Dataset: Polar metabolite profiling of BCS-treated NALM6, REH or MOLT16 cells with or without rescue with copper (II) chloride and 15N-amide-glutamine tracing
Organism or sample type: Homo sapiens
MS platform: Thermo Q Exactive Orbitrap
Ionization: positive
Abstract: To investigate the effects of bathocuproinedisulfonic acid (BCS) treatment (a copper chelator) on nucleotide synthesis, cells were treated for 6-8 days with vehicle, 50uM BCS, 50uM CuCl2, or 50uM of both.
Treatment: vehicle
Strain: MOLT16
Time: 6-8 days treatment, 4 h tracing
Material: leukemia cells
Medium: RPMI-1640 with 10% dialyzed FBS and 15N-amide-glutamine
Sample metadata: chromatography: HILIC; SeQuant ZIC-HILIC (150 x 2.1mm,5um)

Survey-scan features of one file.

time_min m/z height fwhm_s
8.56 272.039 2.7e5 7
8.56 463.087 2.6e5 6
8.56 335.107 2.6e5 34
8.56 282.081 2.5e5 35
8.56 292.065 2.3e5 10
8.56 270.060 2.3e5 13
8.56 352.086 2.3e5 13
8.56 468.042 2.2e5 7
8.56 405.113 2.1e5 66
8.56 414.048 1.8e5 9
8.56 340.086 1.6e5 6
8.56 373.103 1.6e5 9
8.56 233.065 1.5e5 39
8.56 372.138 1.5e5 13
8.56 375.102 1.4e5 54
8.56 138.019 1.4e5 19
8.56 356.045 1.3e5 6
8.56 284.294 1.2e5 12
8.59 146.045 9.4e5 15
8.59 248.076 9.4e5 57
8.59 364.067 8.7e5 9
8.59 239.066 7.8e5 28
8.59 306.081 7.6e5 13
8.59 321.091 7.1e5 25
8.59 319.063 7.0e5 37
8.59 369.022 6.8e5 9
8.59 231.097 6.3e5 92
8.59 175.072 6.1e5 13
8.59 184.024 5.9e5 10
8.59 128.034 5.6e5 18
8.59 157.013 4.8e5 10
8.59 401.068 4.3e5 13
8.59 144.029 4.3e5 15
8.59 191.103 4.1e5 16
8.59 273.071 3.6e5 26
8.59 189.051 3.5e5 15
8.59 129.018 3.4e5 10
8.59 357.072 3.1e5 10
8.59 347.040 2.9e5 10
8.59 292.113 2.7e5 19
8.59 375.090 2.6e5 19
8.59 284.096 2.6e5 15
8.59 207.061 2.6e5 19
8.59 382.077 2.6e5 13
8.59 139.003 2.5e5 10
8.59 354.101 2.5e5 19
8.59 271.041 2.2e5 20
8.59 228.050 2.2e5 20
8.59 256.263 2.2e5 16
8.59 182.045 2.1e5 34
8.59 363.071 2.1e5 9
8.59 189.985 2.0e5 12
8.59 297.068 1.9e5 34
8.59 291.118 1.8e5 76
8.59 113.023 1.8e5 28
8.59 359.057 1.8e5 23
8.59 172.024 1.7e5 20
8.59 350.070 1.6e5 10
8.59 240.050 1.4e5 73
8.59 387.032 1.4e5 12
8.61 336.052 9.1e5 10
8.61 244.190 7.0e5 110
8.61 499.056 6.8e5 9
8.61 347.057 6.6e5 12
8.61 342.042 6.0e5 9
8.61 391.052 5.6e5 9
8.61 707.072 5.4e5 9
8.61 177.044 5.1e5 9
8.61 179.041 5.0e5 9
8.61 285.046 4.8e5 9
8.61 315.068 3.3e5 12
8.61 442.058 3.0e5 9
8.61 283.048 2.8e5 10
8.61 395.045 2.6e5 6
8.61 721.051 2.6e5 7
8.61 450.046 2.5e5 6
8.61 312.091 2.3e5 19
8.61 338.340 2.2e5 19
8.61 392.117 2.1e5 28
8.61 260.087 2.0e5 20
8.61 396.112 1.9e5 22
8.61 111.008 1.9e5 7
8.61 663.452 1.8e5 85
8.61 339.101 1.8e5 22
8.61 181.038 1.7e5 6
8.61 451.119 1.4e5 16
8.64 719.054 1.0e6 9
8.64 444.055 8.2e5 9
8.64 349.122 6.4e5 10
8.64 497.059 5.1e5 9
8.64 393.049 4.7e5 7
8.64 501.053 4.6e5 10
8.64 287.043 3.0e5 6
8.64 204.044 2.9e5 13
8.64 170.045 2.8e5 15
8.64 503.051 2.6e5 6
8.64 174.998 2.5e5 12
8.64 194.085 2.5e5 69
8.64 342.101 2.5e5 19
8.64 227.183 2.4e5 108
8.64 366.131 2.4e5 9
8.64 236.998 2.2e5 6
8.64 310.111 2.0e5 35
8.64 227.055 1.7e5 7
8.64 365.117 1.7e5 34
8.64 379.085 1.6e5 15
8.64 495.063 1.6e5 6
8.66 411.120 9.5e5 7
8.66 124.073 5.4e5 9
8.66 311.107 2.6e5 7
8.66 149.035 2.3e5 12
8.66 407.081 2.1e5 19
8.66 382.133 2.1e5 6
8.66 158.165 2.0e5 10
8.66 129.139 1.5e5 10
8.69 197.056 8.1e5 15
8.69 114.055 7.8e5 7
8.69 106.086 5.5e5 38
8.69 310.124 3.1e5 23
8.69 111.019 2.2e5 12
8.69 204.064 2.0e5 13
8.69 332.145 2.0e5 9
8.69 721.503 1.6e5 32
8.69 421.334 1.5e5 29
8.71 180.113 2.6e5 45
8.71 241.022 1.9e5 10
8.71 85.040 1.0e5 12
8.73 132.061 7.4e5 13
8.73 258.220 1.8e5 18
8.76 284.105 6.5e5 19
8.76 261.116 4.7e5 18
8.76 322.123 4.2e5 15
8.76 135.096 3.9e5 18
8.76 499.216 1.9e5 7
8.76 565.997 1.7e5 13
8.76 294.089 1.2e5 31
8.76 102.091 1.2e5 20
8.76 87.063 1.1e5 10
8.78 294.108 3.1e5 13
8.78 129.066 1.8e5 6
8.78 71.072 1.7e5 18
8.78 90.091 8.8e4 26
8.81 130.063 9.0e5 6
8.81 98.984 6.6e5 10
8.81 133.063 4.2e5 15
8.81 393.101 2.5e5 29
8.81 199.060 2.4e5 12
8.81 612.167 2.3e5 12
8.81 444.378 1.9e5 22
8.81 221.018 1.5e5 15
8.81 377.165 1.2e5 22
8.81 306.099 1.0e5 10
8.81 172.142 9.3e4 23
8.83 132.070 8.1e5 15
8.83 432.142 6.3e5 13
8.83 86.096 6.0e5 18
8.83 71.073 5.5e5 13
8.83 296.064 5.3e5 13
8.83 515.213 5.2e5 10
8.83 240.099 1.9e5 13
8.83 327.007 1.7e5 22
8.83 190.050 1.4e5 25
8.83 128.107 1.2e5 22
8.83 309.226 1.1e5 10
8.83 102.128 1.0e5 26
8.83 119.090 1.0e5 22
8.86 251.123 8.3e5 13
8.86 666.131 6.1e5 12
8.86 314.107 4.5e5 16
8.86 293.010 3.1e5 18
8.86 166.062 2.9e5 12
8.86 363.069 2.5e5 9
8.86 159.077 2.4e5 12
8.86 454.124 2.4e5 9
8.86 431.145 2.1e5 9
8.86 252.120 1.7e5 15
8.86 113.107 1.5e5 28
8.86 128.144 1.4e5 32
8.88 258.135 3.3e5 18
8.88 211.019 2.4e5 15
8.88 113.035 2.4e5 23
8.88 288.054 2.3e5 15
8.88 676.058 1.8e5 18
8.88 385.051 1.6e5 6
8.88 356.070 1.5e5 21
8.88 229.199 1.4e5 89
8.88 414.061 1.3e5 19
8.88 338.084 1.3e5 22
8.88 688.108 1.2e5 12
8.88 345.075 1.0e5 12
8.88 123.092 9.2e4 25
8.88 82.014 9.0e4 21
8.90 275.075 6.3e5 45
8.90 361.086 3.6e5 29
8.90 213.048 2.8e5 32
8.90 395.014 2.5e5 13
8.90 227.055 1.6e5 10
8.90 284.076 1.4e5 10
8.90 415.084 1.1e5 9
8.90 244.081 1.1e5 13
8.90 467.043 1.1e5 10
8.90 165.051 8.5e4 18
8.93 390.059 7.2e5 19
8.93 405.207 1.8e5 19
8.93 270.102 1.5e5 28
8.93 129.102 1.5e5 26
8.93 345.091 1.3e5 10
8.93 175.090 1.1e5 15
8.93 384.091 9.8e4 13
8.93 331.112 9.4e4 9
8.93 304.113 9.0e4 6
8.93 198.149 8.7e4 18
8.95 380.081 7.4e5 16
8.95 247.092 6.6e5 12
8.95 379.097 4.8e5 12
8.95 408.112 4.6e5 28
8.95 157.080 3.0e5 68
8.95 229.082 1.3e5 15
8.95 162.040 1.2e5 9
8.95 187.072 1.1e5 10
8.95 180.087 1.1e5 13
8.95 295.084 9.0e4 7
8.95 164.144 8.8e4 15
8.98 74.096 1.0e6 9
8.98 323.093 1.0e6 15
8.98 293.086 9.3e5 37
8.98 118.079 7.9e5 23
8.98 237.108 2.6e5 15
8.98 207.098 2.1e5 16
8.98 323.107 1.9e5 9
8.98 401.079 1.6e5 10
8.98 285.104 1.5e5 6
8.98 164.091 1.3e5 15
8.98 189.051 1.2e5 18
8.98 339.102 1.2e5 20
8.98 126.055 1.1e5 13
8.98 308.096 1.0e5 12
8.98 230.006 9.6e4 10
8.98 164.055 8.7e4 10
8.98 287.086 8.5e4 9
9.00 367.037 1.0e6 10
9.00 355.067 9.4e5 31
9.00 391.097 6.0e5 12
9.00 214.032 4.9e5 10
9.00 419.081 4.5e5 15
9.00 164.067 4.2e5 25
9.00 248.035 3.4e5 9
9.00 459.073 3.0e5 12
9.00 383.011 2.2e5 7
9.00 119.045 2.0e5 22
9.00 290.086 1.7e5 19
9.00 207.061 1.4e5 16
9.00 158.165 1.4e5 15
9.00 343.075 1.3e5 10
9.00 72.081 1.1e5 16
9.00 389.019 9.9e4 9
9.00 301.053 8.2e4 9
9.00 359.107 8.1e4 9
9.03 348.069 1.0e6 12
9.03 358.071 2.3e5 26
9.03 189.196 2.1e5 19
9.03 111.092 1.5e5 19
9.03 211.071 1.3e5 12
9.03 461.358 1.2e5 9
9.03 788.610 9.7e4 12
9.03 125.038 9.7e4 18
9.05 123.040 6.1e5 23
9.05 338.131 1.5e5 9
9.05 144.029 1.4e5 13
9.05 139.123 1.4e5 25
9.05 389.064 1.3e5 12
9.05 167.034 1.1e5 12
9.08 582.988 1.3e5 10
9.08 353.117 1.2e5 15
9.08 329.004 1.2e5 15
9.08 139.018 9.7e4 13
9.08 151.097 9.5e4 13
9.10 122.097 8.1e5 206
9.10 686.093 6.0e5 10
9.10 73.790 4.3e5 12
9.10 332.560 3.3e5 6
9.12 126.022 8.4e5 6
9.12 136.062 6.5e5 15
9.12 295.138 5.0e5 6
9.12 152.045 3.6e5 9
9.12 192.038 3.3e5 6
9.12 298.038 2.4e5 6
9.15 437.091 1.0e6 13
9.15 243.097 2.3e5 26
9.15 335.090 1.8e5 12
9.17 131.042 8.4e5 9
9.17 507.127 3.3e5 12
9.17 848.127 2.9e5 12
9.17 73.789 2.0e5 15
9.20 266.086 1.0e6 23
9.20 183.040 6.3e5 13
9.20 148.092 5.9e5 16
9.20 148.086 5.5e5 16
9.20 123.055 5.1e5 31
9.20 192.087 4.6e5 25
9.22 85.052 4.8e5 19
9.22 103.052 2.8e5 17
9.22 124.087 2.2e5 179
9.22 211.108 1.8e5 12
9.22 362.107 1.7e5 23
9.22 123.100 1.3e5 41
9.25 551.074 1.0e6 20
9.25 219.061 9.8e5 15
9.25 236.076 8.9e5 23
9.25 376.041 4.4e5 19
9.25 85.041 3.9e5 16
9.25 75.031 2.8e5 16
9.25 136.112 2.4e5 60
9.25 417.067 2.3e5 20
9.25 80.050 1.8e5 17
9.27 255.016 9.5e5 16
9.27 101.071 3.0e5 17
9.27 142.022 2.3e5 19
9.27 73.028 1.7e5 12
9.29 144.982 4.7e5 35
9.29 363.061 4.3e5 16
9.29 142.050 2.8e5 20
9.29 381.112 2.4e5 15
9.29 377.027 2.4e5 20
9.29 287.086 2.3e5 22
9.29 553.072 2.1e5 12
9.32 175.043 3.5e5 32
9.32 159.029 3.2e5 19
9.34 209.077 9.3e5 38
9.34 360.149 6.4e5 15
9.34 492.114 6.3e5 15
9.34 222.061 4.1e5 25
9.34 517.130 3.2e5 15
9.34 760.576 2.7e5 7
9.34 566.059 1.7e5 16
9.34 244.081 1.5e5 12
9.37 365.104 9.5e5 15
9.37 368.080 6.3e5 17
9.37 157.061 5.1e5 15
9.37 164.085 3.3e5 68
9.37 372.042 2.5e5 10
9.37 458.085 2.5e5 10
9.37 144.029 2.1e5 15
9.37 344.096 1.7e5 26
9.37 395.080 1.7e5 7
9.37 452.102 1.6e5 17
9.39 247.092 9.7e5 12
9.39 306.081 5.0e5 20
9.39 284.028 4.8e5 17
9.39 435.018 4.1e5 16
9.39 113.023 3.8e5 25
9.39 363.113 3.3e5 15
9.39 393.081 3.1e5 15
9.39 552.101 3.1e5 10
9.39 311.050 2.4e5 13
9.39 274.091 2.1e5 32
9.39 430.063 2.0e5 9
9.39 273.071 2.0e5 16
9.39 370.096 1.6e5 12
9.39 317.077 1.6e5 12
9.39 210.097 1.5e5 13
9.41 74.024 1.0e6 13
9.41 237.006 1.0e6 17
9.41 118.079 9.4e5 50
9.41 116.071 8.4e5 7
9.41 197.056 7.9e5 13
9.41 90.055 7.5e5 15
9.41 447.104 7.1e5 12
9.41 365.081 6.2e5 13
9.41 188.056 6.1e5 16
9.41 416.066 6.1e5 23
9.41 185.092 5.8e5 13
9.41 274.102 5.7e5 13
9.41 364.097 5.6e5 9
9.41 231.097 5.3e5 9
9.41 204.044 4.4e5 15
9.41 292.113 3.8e5 10
9.41 265.102 3.4e5 17
9.41 181.097 3.4e5 38
9.41 209.056 3.3e5 9
9.41 351.042 3.2e5 12
9.41 264.084 3.0e5 12
9.41 376.067 2.7e5 15
9.41 201.087 2.3e5 13
9.41 70.029 2.3e5 7
9.41 287.036 2.0e5 12
9.41 309.091 2.0e5 13
9.41 140.034 1.9e5 15
9.41 183.077 1.9e5 10
9.41 204.087 1.9e5 7
9.41 181.061 1.8e5 9
9.41 97.028 1.7e5 33
9.41 81.045 1.5e5 10
9.41 155.082 1.3e5 25
9.41 359.107 1.1e5 13
9.44 394.077 1.0e6 19
9.44 232.081 8.7e5 23
9.44 158.154 8.4e5 15
9.44 291.081 8.4e5 15
9.44 185.056 7.6e5 16
